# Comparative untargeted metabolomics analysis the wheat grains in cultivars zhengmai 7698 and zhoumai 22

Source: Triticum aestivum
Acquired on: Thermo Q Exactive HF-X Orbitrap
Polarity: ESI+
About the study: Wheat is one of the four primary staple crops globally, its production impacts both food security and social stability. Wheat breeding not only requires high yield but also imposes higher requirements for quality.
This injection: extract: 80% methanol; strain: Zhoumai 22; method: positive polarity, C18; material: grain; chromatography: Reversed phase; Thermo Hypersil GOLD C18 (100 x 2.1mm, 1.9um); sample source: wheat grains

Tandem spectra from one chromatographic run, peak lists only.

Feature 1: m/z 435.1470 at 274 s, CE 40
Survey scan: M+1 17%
strong (>30%): 435.1475
medium (5-30%): 67.9860 232.8341 258.2158 300.9756 340.1687 384.1034
weak (<5%): 51.9405

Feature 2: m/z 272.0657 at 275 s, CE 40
strong (>30%): 188.8970 191.0383 202.9115 203.8828 216.8918 230.9081 234.9023 257.8775 257.9062 258.9020 259.8734
medium (5-30%): 55.9352 56.9655 97.0289 128.1414 182.0336 205.8987 213.7591 213.9238 231.9363 248.9183 272.0672

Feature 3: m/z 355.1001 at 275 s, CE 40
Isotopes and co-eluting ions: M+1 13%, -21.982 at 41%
strong (>30%): 219.8810 355.0998
medium (5-30%): 131.9509 144.9588 176.0720 196.9543 211.9423 211.9753 214.9641 253.9874 300.9666 339.2266

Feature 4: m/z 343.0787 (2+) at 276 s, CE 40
strong (>30%): 181.0498 215.2650 215.3052 221.5358 248.0550
medium (5-30%): 64.3321 74.5687 76.7747 80.2745 82.8531 97.0289 109.1611 110.5807 128.5034 158.9963 170.9980 182.1385 215.2253 221.5145 221.5600 300.9804 550.4161

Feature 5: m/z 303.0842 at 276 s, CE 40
strong (>30%): 55.9349 110.0714 113.9427 187.0127 208.8845 215.9109 215.9492 242.9261 300.9673

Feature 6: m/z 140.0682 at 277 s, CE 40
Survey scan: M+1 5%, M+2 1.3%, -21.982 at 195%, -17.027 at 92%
strong (>30%): 53.8964 89.9822 99.9729 108.9227 125.0235 130.9824 140.0693

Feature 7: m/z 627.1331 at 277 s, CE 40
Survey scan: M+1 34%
strong (>30%): 217.0437
medium (5-30%): 69.9367 116.9276 127.0392 300.9474 300.9810 357.1623 424.4980 501.2598

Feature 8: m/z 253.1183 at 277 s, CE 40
strong (>30%): 55.9351 72.9372 81.0702 84.9601 90.9771 110.0714 120.0808 137.0652 207.1163 213.9227 222.8846 231.9315 238.8824 253.1149
medium (5-30%): 50.9162 135.8527

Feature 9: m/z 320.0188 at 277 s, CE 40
strong (>30%): 109.0288 141.0544 144.9599 169.9664 171.9827 188.0552 203.1513 215.9719 217.9889 234.9905 274.0142 292.0251 300.9571 320.0210
medium (5-30%): 58.0866 72.9382 131.9511 251.9931 268.2680

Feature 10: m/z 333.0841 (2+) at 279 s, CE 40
strong (>30%): 216.1235 234.9911 236.0448 252.0578
medium (5-30%): 51.4581 62.3799 85.0289 97.0291 98.9760 99.0445 107.3762 118.7313 132.7548 133.7203 136.0620 139.0845 149.6219 158.9968 164.0230 171.0636 177.2195 182.0344 216.1021 219.0184 242.0558 254.0565 257.9299 261.0285 300.9790 315.1056 317.0703 335.3735 529.1143 586.5046 650.1808 657.0052

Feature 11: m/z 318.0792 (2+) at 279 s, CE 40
strong (>30%): 215.9729 318.0781
medium (5-30%): 62.3810 81.0341 84.9604 85.0289 86.0969 97.0288 98.9754 157.0474 158.9966 161.0286 170.9967 182.0338 203.0534 215.9475 218.8692 219.0189 237.0526 242.0564 263.0607 273.0939 300.9618
weak (<5%): 51.0195 51.4405 57.0345 69.0342 84.0812 105.6989 109.0287 110.9750 125.5425 127.0388 210.8752 237.0278 429.2820

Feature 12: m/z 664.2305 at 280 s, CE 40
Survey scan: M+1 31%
strong (>30%): 159.9177 272.1841 274.9159 300.9461 649.9094

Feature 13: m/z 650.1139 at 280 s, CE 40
strong (>30%): 109.0580 144.0643 146.9650 234.9893 275.9951 326.0061 378.0233 525.4332

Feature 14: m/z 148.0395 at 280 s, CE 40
strong (>30%): 84.9600
medium (5-30%): 50.9826 53.9398 111.0234

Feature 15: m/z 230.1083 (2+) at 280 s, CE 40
strong (>30%): 70.0658 71.0691 108.0810 142.0863 143.0899 215.2710 221.1028 230.1051
medium (5-30%): 55.9350 58.0657 60.0814 61.0846 69.0340 84.9600 85.0289 86.0603 87.0443 114.0551 124.0756 125.0791 146.0934 152.0708 157.0770 161.0587 167.0445 170.9146 171.0853 185.9094 188.9243 197.9993 202.0479 212.0904 215.2441 215.9124 300.9454 306.1300

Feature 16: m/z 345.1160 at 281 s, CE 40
strong (>30%): 184.0609 345.1150
medium (5-30%): 51.9400 70.0657 84.9602 142.0883 148.0396 148.9616 152.0566 166.0501 215.1835 215.2218 215.2619 300.9624 301.0870 317.0182 327.0482

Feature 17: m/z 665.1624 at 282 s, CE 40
strong (>30%): 665.1658
medium (5-30%): 132.8244 300.9748 347.7626

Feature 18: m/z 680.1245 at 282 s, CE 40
strong (>30%): 300.9559 356.0176
medium (5-30%): 146.8886 175.1524 224.9582 524.3655

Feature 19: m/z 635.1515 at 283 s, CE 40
strong (>30%): 635.1581
medium (5-30%): 219.0199 227.0312 271.0750 279.0401 300.9550

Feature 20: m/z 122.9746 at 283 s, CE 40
strong (>30%): 72.9379 95.0494 109.0545 115.9950

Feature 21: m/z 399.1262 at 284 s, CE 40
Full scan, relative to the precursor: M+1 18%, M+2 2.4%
strong (>30%): 399.1261
weak (<5%): 136.0616 268.1026 300.9742 381.1147

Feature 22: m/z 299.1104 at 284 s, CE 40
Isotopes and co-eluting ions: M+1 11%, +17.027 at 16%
strong (>30%): 299.1096
weak (<5%): 55.9353 59.0496 70.0656 81.0338 81.0706 84.9605 133.1025 272.8546 281.1488

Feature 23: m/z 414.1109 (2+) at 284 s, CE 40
strong (>30%): 414.1092
medium (5-30%): 85.0290 97.0287 98.9758 158.9968 182.0336 191.0395 201.0069 212.0439 219.0178 236.0446 242.0555 261.0274 263.0609 279.0397 323.0810 333.0838 344.0860
weak (<5%): 69.0339 73.0289 81.0338 109.0283 127.0390 161.0292 164.0214 170.9967 173.0286 189.0073 220.6022 220.6273 227.0490 237.0279 252.0571 333.5847 335.0782 423.0802

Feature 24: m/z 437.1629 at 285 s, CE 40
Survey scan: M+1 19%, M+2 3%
strong (>30%): 437.1626
weak (<5%): 275.1100 300.9829

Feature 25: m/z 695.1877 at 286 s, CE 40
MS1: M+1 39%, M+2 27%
strong (>30%): 300.9626
medium (5-30%): 65.8929 72.9304 82.0800 109.0882 206.8776 245.0505 286.7013 351.8340 375.4220 488.5026 489.9797

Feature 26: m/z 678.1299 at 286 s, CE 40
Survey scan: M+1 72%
strong (>30%): 300.9502 354.0227
medium (5-30%): 82.0075 180.8043 304.1623 485.8789

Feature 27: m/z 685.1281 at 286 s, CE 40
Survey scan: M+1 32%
strong (>30%): 215.1052 215.1319 238.9862 280.9960 300.9371 300.9752 345.9995 523.0789
medium (5-30%): 90.1172 195.7858 197.1013 202.9279 202.9649 204.0797 215.9368 220.9764 243.0728 289.1743

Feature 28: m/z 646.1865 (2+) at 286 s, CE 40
strong (>30%): 333.0836
medium (5-30%): 97.0287 98.9759 109.0287 127.0390 141.0544 145.0493 158.9967 163.0600 164.0231 173.0287 182.0332 191.0392 219.0178 219.8300 236.0441 242.0546 252.0567 279.0388 333.5853 646.1871 665.1647
weak (<5%): 110.9756 170.0330 170.9962 201.0072 212.0446 227.0496 236.5464 237.0279 261.0281 263.0603 317.0689 325.1137 327.0376 327.1156

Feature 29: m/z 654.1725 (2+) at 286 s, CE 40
strong (>30%): 145.0495 215.5667 234.9908 277.0005 681.1287
medium (5-30%): 97.0290 104.9808 109.0287 126.5881 127.0391 135.7505 140.0469 141.0545 145.3719 158.9745 163.0601 198.9693 235.9921 300.9798 379.0352 519.0819 682.1356 683.1312 715.5436 1099.5200

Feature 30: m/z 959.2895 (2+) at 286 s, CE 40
strong (>30%): 236.0463 242.0544 300.9457 300.9879 333.0800 425.5618 646.1856 710.2468 710.3686
medium (5-30%): 242.5895 252.0580 252.1752 344.8014 714.5573 1167.0839
